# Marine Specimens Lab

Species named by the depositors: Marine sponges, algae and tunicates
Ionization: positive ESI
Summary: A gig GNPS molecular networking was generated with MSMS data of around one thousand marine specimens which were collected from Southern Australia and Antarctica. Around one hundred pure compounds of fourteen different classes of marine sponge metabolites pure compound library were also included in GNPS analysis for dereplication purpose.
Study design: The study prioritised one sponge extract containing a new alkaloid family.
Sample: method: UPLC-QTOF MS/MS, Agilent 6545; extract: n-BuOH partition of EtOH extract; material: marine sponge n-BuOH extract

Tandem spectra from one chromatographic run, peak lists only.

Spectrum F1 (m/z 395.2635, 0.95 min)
(60.0429,7),(72.0647,42),(81.0525,5),(85.0468,7),(89.0915,11),(97.0594,9),(105.0506,8),(112.0734,6),(114.0851,63),(115.0689,8),(115.0832,8),(119.0673,7),(131.1111,100),(132.1165,7),(133.0884,10),(140.0958,7),(145.0451,5),(159.1017,6),(160.9868,6),(161.1058,5),(162.0509,5),(163.0942,5),(177.1089,13),(187.0893,14),(201.1072,5),(205.1021,9),(213.1147,5),(229.1060,10),(247.1146,6),(258.1635,7),(290.1896,11),(299.1935,5),(300.1704,9),(318.1910,13),(335.2187,5),(336.1973,8)

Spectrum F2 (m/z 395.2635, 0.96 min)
(60.0481,29),(70.0575,35),(72.0742,100),(89.0977,14),(97.0698,20),(99.0545,13),(107.0787,12),(114.0967,82),(115.0755,13),(115.1002,14),(119.0795,13),(122.0502,16),(131.1199,90),(143.0752,18),(147.1053,14),(148.1028,15),(149.0517,15),(159.1065,29),(160.1145,11),(171.0671,18),(177.1275,14),(184.1014,13),(185.1204,15),(193.0823,12),(199.1076,11),(205.1122,23),(230.1415,12),(247.1197,13),(248.1548,12),(266.1619,18),(272.1917,19),(279.1739,11),(300.1898,17),(318.1929,43),(342.2121,28),(360.2239,20)

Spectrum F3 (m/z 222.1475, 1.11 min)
(55.0275,5),(55.9264,10),(56.0409,5),(57.0256,6),(58.0589,38),(59.0064,12),(59.0681,22),(60.0750,19),(65.0332,6),(74.9106,6),(77.0319,55),(83.0640,13),(87.9754,11),(91.0464,75),(92.0501,23),(93.0667,26),(95.0823,8),(96.0724,15),(103.0009,5),(103.0485,44),(104.0521,7),(105.0355,13),(107.0817,8),(121.0558,100),(122.0566,7),(127.0611,10),(148.0726,20),(182.0757,4)

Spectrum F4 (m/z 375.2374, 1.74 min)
(55.0141,36),(60.0155,100),(68.9916,31),(69.0267,52),(70.0216,60),(72.0377,33),(81.0253,23),(85.0204,26),(107.9956,30),(111.9887,23),(114.0543,79),(119.0343,53),(121.0529,27),(123.0694,27),(133.0491,36),(135.9894,31),(136.9945,30),(137.0423,54),(143.0339,21),(151.0609,26),(159.0671,30),(161.0065,27),(162.0439,24),(166.0407,33),(171.0684,33),(173.0801,41),(175.0584,32),(178.0354,41),(189.0743,26),(190.0314,31),(217.0646,30),(232.0787,30),(245.0605,21),(300.1457,27),(316.1369,28),(359.1743,21)

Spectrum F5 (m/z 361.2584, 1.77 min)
(55.0142,6),(70.0612,9),(72.0781,33),(85.0590,6),(94.0583,5),(97.0725,16),(114.0998,100),(115.0516,6),(119.0817,11),(122.0582,5),(133.0978,10),(136.0725,6),(145.0986,9),(147.0817,5),(148.0750,6),(148.0858,5),(160.0662,5),(161.0542,7),(163.0707,6),(165.1006,6),(171.1100,8),(175.0762,6),(190.1308,5),(214.1529,6),(215.1353,11),(231.1339,11),(283.2121,5),(284.1945,15),(284.2098,11),(285.2015,9),(286.2046,5),(301.2216,5),(302.2125,6),(326.2191,7),(327.2188,6),(343.2433,12)

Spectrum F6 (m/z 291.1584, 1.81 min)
(55.0132,23),(67.0110,53),(91.0061,38),(103.0074,24),(105.0214,100),(106.0241,30),(107.0374,52),(108.0009,26),(115.0074,20),(117.0195,67),(119.0348,47),(121.0116,20),(123.0264,21),(128.0102,74),(129.0186,76),(130.0278,31),(131.0366,41),(133.0525,41),(141.0152,38),(142.0267,40),(143.0328,56),(144.0343,48),(145.0462,66),(146.0203,21),(146.0540,28),(147.0627,33),(149.0077,25),(155.0320,18),(156.0397,41),(157.0457,58),(158.0528,26),(159.0272,19),(171.0641,36),(173.0808,22),(179.0119,29),(180.0180,18)

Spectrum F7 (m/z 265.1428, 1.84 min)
(53.0288,27),(55.0111,13),(55.0444,76),(57.0603,12),(65.0293,11),(67.0441,28),(69.0234,30),(69.0591,88),(77.0279,64),(79.0428,100),(81.0208,21),(81.0640,15),(83.0380,46),(85.0183,15),(91.0427,88),(93.0588,38),(95.0358,16),(95.0746,18),(103.0421,16),(105.0573,66),(107.0376,22),(107.0740,31),(109.0142,18),(109.0540,26),(109.0889,12),(117.0578,41),(119.0773,17),(121.0526,43),(121.0900,31),(123.0690,36),(124.1036,17),(133.0849,21),(135.0672,29),(145.0852,16),(153.0516,12),(162.0374,18)

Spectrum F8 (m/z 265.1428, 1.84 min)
(53.0299,11),(55.0432,100),(59.0377,13),(67.0422,55),(69.0206,34),(69.0599,54),(70.9986,12),(77.0263,47),(79.0436,57),(80.0424,11),(81.0588,24),(83.0364,48),(91.0427,96),(92.0468,27),(93.0209,21),(93.0570,89),(95.0710,38),(97.0530,9),(103.0431,12),(105.0572,53),(107.0352,27),(107.0738,49),(108.0742,15),(109.0536,13),(115.0393,26),(117.0586,23),(118.0601,18),(119.0392,16),(121.0506,14),(122.0885,20),(123.0712,9),(123.1025,9),(133.0859,10),(137.0795,16),(143.0704,11),(145.0665,9)

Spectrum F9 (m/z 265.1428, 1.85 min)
(55.0431,72),(57.0576,19),(65.0267,19),(67.0433,23),(69.0221,69),(69.0569,40),(71.0405,22),(77.0276,36),(79.0420,56),(81.0220,18),(81.0564,48),(83.0367,100),(84.0381,20),(91.0424,96),(93.0576,51),(95.0362,46),(95.0709,41),(105.0577,67),(106.0609,19),(107.0715,83),(109.0868,49),(115.0384,32),(117.0575,75),(119.0708,52),(123.0675,31),(123.1034,19),(133.0868,21),(142.0632,21),(143.0753,23),(144.0803,29),(147.0994,27),(151.0963,21),(155.0736,31),(159.0707,33),(167.0721,20),(168.0820,22)

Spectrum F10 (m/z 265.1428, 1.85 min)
(55.0078,89),(55.0436,87),(65.0298,32),(67.0429,68),(69.0234,97),(69.0583,56),(77.0280,96),(79.0438,51),(80.0476,21),(81.0572,23),(82.0615,36),(91.0424,70),(93.0561,83),(94.0553,30),(95.0435,29),(95.0749,29),(105.0601,85),(106.0601,29),(107.0357,36),(107.0716,100),(109.0568,26),(109.0872,29),(110.0890,30),(111.0303,23),(115.0423,22),(117.0549,62),(119.0716,63),(121.0884,24),(122.0579,24),(123.0653,47),(123.1038,19),(131.0701,25),(133.0915,23),(142.0630,23),(188.1030,21),(199.0653,22)

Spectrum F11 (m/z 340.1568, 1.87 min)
(55.0457,24),(65.0308,11),(68.0392,14),(69.0588,20),(79.0102,10),(81.0591,40),(82.0558,9),(91.0438,23),(93.0586,27),(94.0546,36),(95.0737,20),(96.0332,38),(105.0578,14),(107.0765,35),(108.0701,44),(109.0910,27),(109.9846,19),(119.0741,18),(121.0891,24),(122.0477,49),(123.1041,100),(133.0876,29),(135.1042,35),(136.0643,21),(136.1087,11),(138.0096,9),(150.0782,10),(173.1201,10),(177.0281,10),(178.0354,12),(188.0280,10),(190.0404,48),(201.0233,9),(204.0203,93),(205.0220,11),(218.0304,17)

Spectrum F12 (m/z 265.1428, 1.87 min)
(53.0285,13),(55.0095,23),(56.0112,7),(56.0487,14),(67.0436,60),(68.0480,7),(69.0583,18),(77.0259,13),(77.0363,17),(78.0314,8),(81.0587,22),(83.0380,13),(91.0433,100),(93.0572,39),(95.0755,7),(96.0376,8),(105.0599,46),(106.0612,15),(107.0739,20),(108.0748,8),(115.0423,11),(116.0508,11),(117.0575,39),(118.0623,11),(119.0743,31),(121.0507,36),(128.0488,12),(129.0556,18),(131.0395,12),(135.0669,12),(147.0287,12),(163.0659,7),(164.0624,12),(171.0713,10),(194.1025,7),(215.0912,10)

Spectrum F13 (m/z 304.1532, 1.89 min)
(55.0141,28),(69.0279,54),(76.9930,49),(80.0047,46),(81.0249,45),(91.0078,100),(93.0246,52),(95.0388,36),(96.0336,27),(104.0563,33),(105.0243,78),(106.0239,32),(107.0369,69),(107.9996,35),(110.0124,49),(115.0027,25),(117.0202,43),(119.0356,59),(121.0519,35),(122.0099,58),(123.0282,55),(123.9871,58),(124.0221,25),(129.0180,48),(131.0372,46),(133.0494,81),(135.9866,36),(143.0308,27),(145.0163,47),(145.0482,44),(148.0238,27),(149.0262,27),(153.9949,27),(157.0465,39),(187.0601,44),(260.1092,64)

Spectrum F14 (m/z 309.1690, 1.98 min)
(55.0078,25),(55.0440,16),(59.0427,9),(79.0436,100),(81.0557,12),(91.0424,40),(92.0452,7),(93.0588,26),(95.0759,16),(101.0465,13),(105.0586,29),(107.0739,34),(108.0777,11),(115.0449,10),(117.0574,43),(119.0751,44),(121.0163,12),(121.0502,21),(131.0787,7),(133.0857,10),(135.0679,58),(136.0708,9),(145.0850,13),(147.0674,10),(149.0480,8),(156.0781,14),(157.0861,12),(159.1005,7),(161.0841,12),(161.1014,8),(162.0913,8),(163.0631,24),(175.0973,18),(185.0798,11),(199.0965,7),(203.0903,12)

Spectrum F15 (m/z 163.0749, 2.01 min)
(50.9837,17),(51.9901,14),(53.0000,5),(54.9765,23),(55.0147,7),(55.9818,8),(56.9237,4),(62.9819,10),(64.9970,82),(65.9990,10),(67.0116,17),(68.0134,5),(68.9522,13),(68.9907,5),(76.9940,93),(78.0010,27),(79.0090,44),(91.0082,100),(91.9796,10),(92.0097,14),(93.0218,7),(103.0050,16),(105.0223,5),(106.0261,4),(115.0058,13),(116.0079,6)

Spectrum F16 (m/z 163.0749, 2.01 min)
(50.9806,12),(51.9893,7),(52.9987,22),(54.9784,18),(55.0152,18),(62.9780,7),(64.9962,100),(68.9538,8),(68.9879,7),(76.9932,97),(78.0025,34),(79.0092,47),(88.9957,6),(91.0072,86),(92.0129,12),(93.0234,5),(103.0042,7),(105.0174,5),(105.9901,5),(115.0032,50),(147.0303,6),(152.9634,6)

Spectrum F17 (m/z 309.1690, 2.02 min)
(54.9779,37),(55.0141,16),(59.0075,23),(64.9970,15),(68.9908,11),(76.9920,13),(79.0090,93),(80.0119,23),(91.0066,69),(92.0110,12),(92.9870,21),(93.0209,61),(94.0236,16),(96.9769,15),(105.0206,62),(107.0364,100),(117.0187,11),(119.0334,37),(120.9778,51),(121.0159,9),(129.0217,11),(135.0292,84),(136.0322,17),(136.0676,9),(142.0245,19),(145.0113,29),(149.0069,11),(149.0408,10),(157.0478,11),(161.0443,11),(163.0219,78),(165.0349,8),(175.0237,10),(175.0611,15),(185.0376,12),(189.0444,8)

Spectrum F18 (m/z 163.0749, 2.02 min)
(50.9838,14),(51.9912,7),(52.9986,22),(54.9779,28),(55.0138,9),(64.9958,48),(66.9717,6),(67.0107,10),(68.9528,4),(76.9941,100),(77.9997,28),(79.0068,6),(80.0165,6),(91.0070,57),(100.9897,7),(103.0034,13),(115.0061,7),(118.0218,5)

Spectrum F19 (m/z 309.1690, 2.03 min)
(54.9779,12),(55.9807,9),(67.0119,12),(76.9913,17),(79.0091,63),(80.0119,21),(82.0274,15),(83.0005,8),(91.0081,52),(92.9837,8),(93.0234,19),(95.0352,10),(97.0179,14),(105.0198,46),(106.0227,9),(107.0344,31),(108.0386,10),(109.0164,8),(117.0201,41),(119.0340,36),(120.0009,8),(120.9777,22),(121.0176,10),(121.9810,8),(129.0171,27),(131.0203,8),(131.0335,12),(133.0475,15),(135.0286,100),(136.0307,8),(142.0237,30),(145.0103,8),(157.0462,16),(163.0239,43),(175.0552,11),(184.0312,8)

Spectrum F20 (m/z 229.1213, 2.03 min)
(51.0196,16),(53.0319,32),(55.0482,32),(65.0356,12),(67.0489,27),(77.0315,50),(79.0487,58),(81.0627,20),(91.0474,100),(92.0490,14),(93.0645,31),(104.0525,26),(105.0619,88),(106.0681,14),(107.0384,12),(115.0456,65),(117.0612,48),(118.0656,11),(119.0780,42),(121.0540,13),(127.0514,12),(128.0536,35),(129.0620,100),(130.0697,13),(131.0782,32),(133.0204,16),(141.0609,44),(142.0686,24),(143.0755,80),(153.0609,36),(158.0986,11),(159.1009,12),(167.0776,27),(168.0781,15),(182.0961,13),(195.0732,11)

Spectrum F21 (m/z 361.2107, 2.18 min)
(59.0226,20),(69.0260,34),(71.0252,19),(81.0247,47),(83.9998,57),(87.9938,21),(93.0213,24),(95.0398,24),(95.9993,26),(107.0378,31),(110.0135,20),(112.0356,19),(115.0347,15),(123.0668,64),(130.0006,47),(133.0474,18),(134.0095,18),(135.0643,44),(137.0201,60),(149.0284,16),(151.0359,55),(159.0300,13),(159.0618,15),(162.0372,14),(165.9972,23),(171.0663,14),(173.0824,14),(176.0513,18),(183.0245,17),(187.0928,30),(197.0367,14),(232.1128,20),(256.1131,21),(273.1410,100),(274.1475,22),(302.1208,29)

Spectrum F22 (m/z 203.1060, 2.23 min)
(67.0119,6),(68.9535,5),(76.9954,23),(77.9967,10),(91.0076,51),(105.0211,13),(115.0039,29),(116.0121,16),(117.0186,19),(119.0343,5),(121.0125,9),(127.0052,16),(128.0128,25),(129.0182,28),(131.0001,6),(141.0173,100),(142.0233,38),(145.0162,4),(153.0145,6)

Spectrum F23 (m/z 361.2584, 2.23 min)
(55.0139,12),(69.0281,10),(72.0371,28),(83.0390,8),(84.0312,8),(93.0225,11),(95.0391,13),(98.0128,10),(105.0214,20),(107.0385,100),(108.0406,11),(109.0502,10),(110.0105,11),(111.9908,11),(121.0514,20),(126.0011,7),(133.0449,8),(159.0613,8),(161.0797,17),(162.0419,7),(166.0331,50),(175.0928,7),(187.0571,8),(189.0708,8),(190.0717,7),(203.0911,18),(204.0925,14),(231.0940,19),(232.0784,47),(232.1157,20),(233.0819,6),(234.0962,7),(244.0866,7),(274.1583,9),(302.1585,69),(303.1627,20)

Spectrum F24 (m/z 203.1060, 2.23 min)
(54.9758,15),(64.9982,11),(67.0111,7),(69.0276,12),(76.9951,25),(79.0075,24),(91.0063,27),(92.0084,4),(93.0198,8),(101.9951,11),(103.0078,8),(104.0125,7),(105.0214,40),(106.0266,6),(115.0029,26),(116.0085,28),(118.0225,8),(119.0305,9),(121.0178,6),(127.0012,19),(128.0085,52),(129.0169,25),(130.0239,7),(130.9962,17),(141.0178,100),(142.0257,86),(143.0327,12),(144.0034,18),(144.0378,6),(145.0089,10),(146.0127,8),(155.0310,4),(156.0316,6)

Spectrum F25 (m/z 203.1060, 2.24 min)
(55.0152,7),(65.0337,7),(77.0335,43),(79.0490,18),(91.0481,45),(102.0375,8),(105.0640,16),(106.0582,7),(115.0480,26),(116.0515,12),(117.0630,12),(118.0702,17),(119.0770,12),(120.0714,8),(128.0577,23),(129.0612,32),(131.0411,13),(133.0948,8),(141.0390,7),(141.0633,100),(142.0691,49),(143.0763,14),(144.0834,7),(147.0746,4),(186.0945,11)

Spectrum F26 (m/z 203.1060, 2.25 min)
(50.9850,16),(54.9772,46),(55.0144,7),(62.9815,8),(64.9956,44),(67.0106,60),(68.9921,6),(76.9934,41),(77.9975,42),(79.0075,20),(91.0058,94),(92.0106,43),(103.0080,34),(104.0097,35),(105.0216,83),(107.0012,9),(115.0066,52),(117.0206,52),(118.9957,11),(119.0346,11),(125.9965,14),(127.0022,19),(128.0108,100),(129.0197,50),(130.0250,6),(130.9973,31),(131.0326,6),(135.0290,6),(141.0187,88),(142.0266,52),(143.0335,42),(145.0174,23),(153.0107,10),(159.0247,14),(159.0725,10),(176.0170,12)

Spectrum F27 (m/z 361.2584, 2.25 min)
(55.0140,17),(56.0089,12),(60.0138,12),(67.0107,10),(69.0263,21),(72.0360,36),(95.0380,14),(98.0090,11),(98.0501,11),(105.0207,27),(107.0369,100),(110.0090,12),(111.9895,11),(114.0487,9),(119.0368,17),(123.0672,20),(133.0483,20),(135.0650,12),(146.0522,12),(147.0639,20),(148.0236,10),(150.0383,12),(166.0345,40),(175.0931,15),(176.0976,11),(192.0471,14),(202.0721,10),(203.0861,12),(204.0856,17),(232.0789,45),(232.1095,12),(233.0802,13),(234.0904,17),(301.1779,10),(302.1585,44),(303.1588,15)

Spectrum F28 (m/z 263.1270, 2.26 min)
(54.9781,23),(55.0148,61),(56.9929,10),(67.0092,12),(68.9896,17),(71.0045,15),(79.0115,29),(83.0041,24),(91.0070,89),(95.0026,16),(105.0214,68),(107.0388,17),(115.0080,45),(118.9989,13),(119.0364,56),(120.0384,19),(128.0098,22),(131.0351,12),(132.0418,10),(134.0539,27),(135.0615,20),(141.0214,28),(142.0265,100),(143.0326,54),(146.0207,12),(155.0292,16),(157.0505,12),(158.0219,16),(159.0229,22),(159.0648,10),(160.0393,13),(175.0286,17),(183.0265,16),(185.0417,11),(186.0477,13),(220.0629,12)

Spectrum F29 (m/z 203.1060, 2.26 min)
(50.9821,21),(52.9971,33),(54.9776,21),(55.0140,21),(68.9904,12),(71.0071,16),(76.9940,78),(79.0088,59),(91.0065,79),(93.0260,50),(94.0171,19),(103.0025,47),(104.0117,51),(105.0207,98),(108.0294,30),(115.0053,55),(116.0126,11),(117.0193,40),(118.0236,6),(119.0346,31),(127.0004,39),(128.0138,51),(129.0183,29),(130.0263,32),(130.9953,9),(133.0105,6),(134.0295,9),(136.0570,19),(141.0182,100),(142.0255,63),(143.0282,15),(144.0420,18),(153.0145,20),(157.0453,21),(171.0252,19),(175.0216,12)

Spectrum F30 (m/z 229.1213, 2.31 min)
(50.9822,12),(52.9982,63),(54.9748,11),(55.0121,25),(56.0144,18),(67.0109,29),(70.0188,12),(76.9925,82),(79.0074,44),(91.0066,49),(92.0056,34),(93.0225,40),(103.0063,21),(105.0205,60),(106.9982,13),(107.0366,22),(115.0057,39),(117.0198,31),(119.0322,53),(120.0411,11),(121.0126,11),(128.0112,47),(129.0171,100),(131.0320,19),(142.0246,44),(143.0303,37),(144.0388,20),(145.0148,20),(146.0038,15),(152.0071,15),(153.0151,66),(155.0323,12),(157.0462,17),(183.0643,14),(185.0013,12),(200.0249,11)

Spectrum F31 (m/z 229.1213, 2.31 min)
(55.0154,15),(68.9904,12),(76.9938,42),(77.9965,14),(79.0105,47),(80.9884,33),(91.0070,100),(92.0096,26),(93.0226,27),(103.0036,16),(104.0134,20),(105.0219,68),(108.0016,13),(115.0070,35),(116.0120,26),(117.0204,36),(118.0229,11),(119.0359,32),(127.0059,13),(128.0097,38),(129.0186,35),(130.0270,26),(131.0322,14),(133.0477,36),(134.0582,13),(141.0209,26),(142.0245,19),(143.0346,18),(144.0355,33),(145.0541,21),(152.0095,11),(153.0224,36),(154.0217,16),(155.0320,14),(158.0223,12),(167.0275,12)

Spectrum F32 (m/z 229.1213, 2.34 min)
(52.9990,21),(54.9768,12),(55.0145,15),(56.9934,8),(67.0094,8),(76.9954,41),(79.0112,52),(91.0074,100),(92.0162,8),(102.0004,9),(105.0212,25),(106.0216,8),(107.0330,8),(115.0052,51),(116.0120,25),(117.0237,14),(119.0336,10),(127.0024,17),(128.0118,70),(129.0189,43),(131.0333,11),(132.0370,11),(141.0181,13),(142.0259,35),(143.0371,16),(144.0353,12),(145.0111,17),(146.0213,12),(153.0180,23),(154.0223,9),(155.0313,13),(158.9886,9),(169.0504,11),(172.0750,8),(175.0597,9),(178.0199,10)

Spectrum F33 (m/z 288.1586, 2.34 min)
(54.9783,15),(57.9875,20),(67.0112,42),(68.0086,16),(68.9891,20),(69.0266,43),(71.9993,14),(76.9942,17),(79.0082,37),(80.0043,46),(81.0246,37),(91.0056,48),(93.0213,19),(94.0181,100),(95.0368,14),(95.9961,35),(96.9835,31),(105.0214,60),(107.0361,16),(107.9959,42),(110.0106,24),(117.0182,22),(119.0349,49),(122.0089,66),(129.0191,22),(131.0340,30),(133.0490,52),(142.0253,19),(143.0305,21),(145.0129,16),(145.0478,16),(153.9939,20),(171.0613,16),(176.0562,15),(185.0755,22),(244.1157,24)

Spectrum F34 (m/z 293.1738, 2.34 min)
(56.9915,63),(68.9919,25),(76.9944,41),(79.0079,69),(81.0251,65),(91.0081,83),(105.0209,37),(109.0137,29),(115.0047,33),(117.0188,62),(119.0346,56),(121.0133,28),(128.0081,52),(129.0177,69),(130.0245,29),(131.0331,100),(133.0522,34),(135.0246,36),(141.0172,77),(142.0250,47),(143.0303,75),(145.0153,28),(145.0492,62),(146.0208,43),(147.0257,26),(153.0170,59),(154.0256,98),(155.0305,29),(157.0483,29),(158.0154,22),(159.0257,45),(159.0610,26),(168.0383,24),(172.0382,32),(187.0578,89),(247.0739,26)

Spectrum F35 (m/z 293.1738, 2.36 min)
(54.9803,20),(67.0102,49),(69.0228,32),(79.0097,84),(81.0241,86),(91.0061,75),(93.0213,67),(95.0397,26),(105.0207,100),(106.0262,22),(107.0385,83),(108.0296,28),(117.0190,96),(120.0358,27),(128.0092,28),(129.0191,68),(131.0346,76),(136.0665,25),(141.0148,55),(142.0247,72),(143.0337,44),(145.0108,67),(145.0457,52),(153.0138,30),(154.0222,22),(155.0335,29),(157.0095,31),(159.0218,23),(164.0948,36),(168.0387,25),(172.0340,34),(176.0480,22),(187.0569,89),(189.0556,38),(191.0700,37),(203.0505,20)

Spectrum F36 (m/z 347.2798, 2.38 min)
(55.0139,16),(67.0107,8),(69.0252,24),(72.0375,30),(79.0073,11),(81.0235,20),(83.0434,8),(86.0260,9),(93.0230,12),(94.0162,8),(95.0376,28),(95.9964,13),(105.0203,10),(107.9958,49),(110.0120,11),(121.0511,10),(122.0092,26),(135.0383,9),(137.0631,10),(137.0750,9),(138.0433,22),(149.0541,33),(149.0814,8),(150.0393,100),(151.0397,18),(152.0535,10),(164.0544,30),(189.0661,10),(192.0600,35),(192.0802,11),(217.1102,8),(218.1033,9),(232.1139,10),(246.1317,13),(288.1755,34),(289.1824,14)

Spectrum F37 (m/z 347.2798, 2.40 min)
(55.0131,11),(57.0287,15),(69.0265,30),(70.0206,16),(73.0375,7),(81.0247,14),(83.0392,13),(95.0382,35),(95.9960,9),(107.0341,6),(107.9951,38),(114.0525,10),(119.0377,8),(122.0118,12),(124.0689,7),(135.0398,20),(137.0344,6),(138.0373,15),(145.0472,7),(149.0573,14),(149.0803,11),(150.0387,100),(151.0462,15),(152.0530,6),(164.0538,17),(170.0595,6),(176.0515,9),(178.0679,11),(190.0659,7),(192.0581,21),(206.0995,6),(220.1134,6),(232.1180,6),(246.1282,6),(287.1868,6),(288.1775,27)

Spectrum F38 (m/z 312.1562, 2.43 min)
(60.0146,100),(79.0089,34),(80.9888,15),(91.0037,13),(107.0360,15),(109.0507,17),(118.0233,14),(147.0614,8),(148.9306,6),(159.0587,38),(166.0198,23),(173.0786,22),(180.0365,8),(185.0428,10),(190.0303,15),(231.0303,10),(296.1559,18)

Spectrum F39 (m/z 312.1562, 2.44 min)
(54.9770,11),(55.0144,24),(56.9922,8),(60.0145,100),(67.0138,16),(79.0066,20),(93.0232,9),(105.0168,5),(118.0199,19),(119.0358,8),(120.0348,8),(121.0134,6),(127.0014,9),(128.0072,11),(143.0315,28),(145.0473,16),(146.0374,13)

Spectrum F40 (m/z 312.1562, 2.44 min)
(55.0135,17),(60.0156,74),(80.0105,41),(91.0045,8),(110.0089,22),(112.0124,12),(118.0271,5),(119.0328,32),(120.0301,22),(128.0133,13),(129.0224,12),(131.0359,16),(133.8858,33),(138.9414,55),(143.0343,100),(145.0454,26),(147.0307,66),(148.9311,10),(155.0057,19),(171.0601,12),(185.0390,23),(187.0918,53),(195.0594,19),(198.0327,42),(200.0892,18),(215.0341,33)
